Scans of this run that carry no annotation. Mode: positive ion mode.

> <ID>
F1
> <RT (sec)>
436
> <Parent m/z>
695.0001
#Peak m/z	RA
227.200	100
695.007	88
199.167	50
693.013	19
133.084	16
228.204	15
377.207	12
236.061	9
379.198	9
281.253	9
277.166	9
180.062	8
283.271	8
309.199	8
END

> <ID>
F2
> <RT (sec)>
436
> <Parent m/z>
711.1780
#Peak m/z	RA
707.580	100
708.579	38
175.131	31
137.103	29
117.088	24
233.174	21
166.127	20
195.144	19
227.201	18
108.081	17
505.335	17
157.118	16
709.589	16
199.169	15
END

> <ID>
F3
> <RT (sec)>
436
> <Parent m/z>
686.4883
#Peak m/z	RA
227.201	100
309.281	55
228.206	30
682.580	26
683.444	24
683.570	22
683.530	21
281.243	21
157.951	18
227.029	16
682.931	15
684.537	14
177.108	13
683.951	13
END

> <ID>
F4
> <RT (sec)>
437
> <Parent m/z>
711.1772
#Peak m/z	RA
707.578	100
708.583	76
108.082	53
175.131	51
233.174	43
709.589	33
195.149	31
365.135	31
366.140	31
137.104	27
389.249	27
186.121	25
273.198	25
117.087	23
END

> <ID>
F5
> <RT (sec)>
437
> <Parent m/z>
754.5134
#Peak m/z	RA
754.511	100
751.602	52
752.604	37
253.214	26
752.027	21
752.547	18
752.998	8
227.200	8
675.972	8
135.110	7
175.132	6
226.136	6
89.054	6
200.172	6
END

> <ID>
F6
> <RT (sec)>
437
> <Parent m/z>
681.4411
#Peak m/z	RA
365.136	100
337.104	34
366.141	22
227.198	20
681.446	15
309.279	11
367.143	6
338.111	5
283.268	4
295.074	3
375.237	3
339.113	3
437.082	3
183.177	3
END

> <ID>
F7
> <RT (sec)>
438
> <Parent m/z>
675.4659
#Peak m/z	RA
675.465	100
365.137	31
672.987	21
673.494	17
337.107	14
227.201	12
199.169	6
228.199	4
87.039	3
175.130	2
366.135	2
283.265	2
177.121	2
159.129	2
END

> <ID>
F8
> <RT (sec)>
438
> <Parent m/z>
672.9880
#Peak m/z	RA
227.198	100
672.987	77
228.207	50
199.167	46
283.265	32
670.528	27
669.585	25
89.056	21
635.983	16
626.153	16
421.245	15
286.039	15
133.081	14
85.095	14
END

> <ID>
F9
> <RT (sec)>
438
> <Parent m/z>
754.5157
#Peak m/z	RA
754.513	100
751.605	94
752.617	44
752.036	24
752.532	24
253.219	18
225.186	13
751.516	11
186.122	8
117.092	7
133.085	7
385.309	7
712.027	7
99.079	6
END

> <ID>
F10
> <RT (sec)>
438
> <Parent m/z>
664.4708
#Peak m/z	RA
227.200	100
607.393	25
551.327	24
133.081	20
661.441	16
323.203	14
495.284	13
325.202	12
337.108	12
662.420	11
228.203	11
227.164	10
102.061	10
311.304	10
END

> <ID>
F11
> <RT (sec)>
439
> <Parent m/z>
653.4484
#Peak m/z	RA
337.104	100
653.453	68
338.109	23
227.200	19
650.975	17
651.477	12
137.103	5
651.411	3
651.554	3
651.133	2
411.266	2
519.422	2
228.200	2
199.169	2
END

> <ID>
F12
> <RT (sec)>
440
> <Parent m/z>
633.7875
#Peak m/z	RA
227.201	100
631.435	45
137.102	45
233.176	33
487.325	25
133.083	23
186.121	23
161.116	22
196.138	22
215.147	22
87.039	21
244.164	20
99.076	19
177.116	19
END

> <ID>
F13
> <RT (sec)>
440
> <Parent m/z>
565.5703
#Peak m/z	RA
282.278	100
310.310	74
565.571	73
311.312	32
283.279	25
309.327	18
264.266	15
299.306	14
327.339	13
281.299	12
546.529	9
547.529	8
436.019	6
562.403	6
END

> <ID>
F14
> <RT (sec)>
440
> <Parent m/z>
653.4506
#Peak m/z	RA
337.105	100
653.454	69
338.107	11
227.200	11
651.475	10
650.972	7
651.413	4
651.548	3
291.213	3
166.125	3
117.086	2
339.110	2
137.104	2
349.917	2
END

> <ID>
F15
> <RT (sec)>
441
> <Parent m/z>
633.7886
#Peak m/z	RA
227.200	100
117.087	60
631.945	42
175.132	36
195.145	35
137.104	34
186.123	34
108.082	31
631.450	31
447.293	25
273.187	24
176.787	20
505.327	19
283.265	18
END

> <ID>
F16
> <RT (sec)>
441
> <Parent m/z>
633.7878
#Peak m/z	RA
631.439	100
631.942	79
227.199	44
108.082	35
447.303	20
99.077	20
117.087	18
215.148	18
175.130	16
87.040	13
505.332	13
115.071	12
137.106	11
273.199	11
END

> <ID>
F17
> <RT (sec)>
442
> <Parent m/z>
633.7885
#Peak m/z	RA
631.440	100
631.942	92
108.082	33
175.131	29
117.087	27
227.199	20
215.148	18
99.075	13
233.176	12
166.126	12
195.803	11
447.296	11
253.844	11
137.103	10
END

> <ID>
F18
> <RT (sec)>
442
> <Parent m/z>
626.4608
#Peak m/z	RA
623.031	100
624.030	24
117.088	15
175.131	10
541.012	8
108.082	8
622.024	7
331.955	5
204.148	5
166.125	5
233.171	5
115.074	5
267.948	5
137.104	5
END

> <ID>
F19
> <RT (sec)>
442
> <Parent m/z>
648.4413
#Peak m/z	RA
337.106	100
648.440	95
227.199	17
338.109	16
117.089	8
87.038	8
233.169	8
612.918	5
247.050	5
203.095	4
505.330	4
261.141	4
99.078	4
108.081	4
END

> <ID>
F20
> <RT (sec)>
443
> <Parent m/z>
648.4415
#Peak m/z	RA
337.105	100
648.440	84
117.088	10
338.101	8
227.203	5
339.110	4
204.151	4
447.306	3
194.768	3
199.163	3
247.828	3
438.800	3
99.076	3
157.119	3
END

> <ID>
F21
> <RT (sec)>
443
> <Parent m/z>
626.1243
#Peak m/z	RA
623.032	100
624.034	32
622.032	12
175.133	12
233.173	12
108.082	9
117.088	8
541.006	7
137.103	5
246.919	4
540.000	4
247.934	4
101.093	4
166.127	3
END

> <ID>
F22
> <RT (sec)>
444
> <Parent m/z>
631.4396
#Peak m/z	RA
631.441	100
108.082	28
195.803	22
166.125	13
233.174	13
175.132	12
137.105	12
628.953	11
215.146	10
157.118	9
447.284	9
227.198	8
117.085	7
331.228	6
END

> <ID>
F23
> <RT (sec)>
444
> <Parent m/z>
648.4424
#Peak m/z	RA
648.442	100
337.104	84
338.109	8
227.197	7
117.087	7
621.417	5
215.144	4
505.345	4
387.224	4
447.294	4
244.172	4
281.247	4
175.125	3
632.429	3
END

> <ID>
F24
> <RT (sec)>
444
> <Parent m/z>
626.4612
#Peak m/z	RA
623.033	100
624.032	24
108.082	20
117.087	18
175.130	12
233.174	11
166.126	10
87.040	8
137.105	7
101.090	6
115.072	6
227.200	6
245.935	6
541.009	6
END

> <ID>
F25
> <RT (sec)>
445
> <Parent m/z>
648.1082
#Peak m/z	RA
648.107	100
337.106	81
338.105	14
175.128	9
108.083	5
213.126	5
117.087	4
389.250	4
115.072	4
525.352	4
563.374	4
621.420	3
325.888	3
645.518	3
END

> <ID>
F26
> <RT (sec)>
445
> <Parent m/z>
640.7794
#Peak m/z	RA
637.537	100
638.547	69
267.178	62
247.829	60
409.265	48
447.292	41
117.086	37
448.297	32
496.330	32
81.024	31
467.306	30
186.127	29
525.855	29
302.207	28
END

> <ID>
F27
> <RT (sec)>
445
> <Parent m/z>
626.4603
#Peak m/z	RA
623.031	100
624.033	22
108.081	21
117.087	20
175.132	13
137.104	11
233.174	11
166.126	9
291.216	8
541.010	6
115.072	5
87.040	5
351.961	5
289.948	5
END

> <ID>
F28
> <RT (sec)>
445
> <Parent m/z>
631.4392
#Peak m/z	RA
631.442	100
117.086	21
137.104	18
108.082	18
166.125	13
87.037	12
389.251	9
447.299	9
157.127	8
175.131	8
99.074	7
115.072	7
505.335	7
215.149	7
END

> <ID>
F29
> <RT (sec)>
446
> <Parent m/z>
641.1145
#Peak m/z	RA
467.310	100
637.538	89
267.181	66
505.335	56
247.831	52
438.286	52
638.528	47
351.722	46
447.291	40
273.182	37
99.073	37
215.144	36
409.264	36
175.130	35
END

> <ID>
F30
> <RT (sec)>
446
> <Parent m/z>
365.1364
#Peak m/z	RA
365.137	100
322.309	3
324.322	3
218.829	2
86.091	2
93.069	2
348.207	2
363.373	2
173.090	2
284.125	2
295.042	2
363.222	2
140.988	1
236.878	1
END

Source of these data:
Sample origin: Homo sapiens
MS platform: maXis
Study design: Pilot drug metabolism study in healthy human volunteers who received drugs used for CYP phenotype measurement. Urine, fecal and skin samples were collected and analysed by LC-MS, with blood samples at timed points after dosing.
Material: skin
Clinical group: healthy
Data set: DrugMetabolism
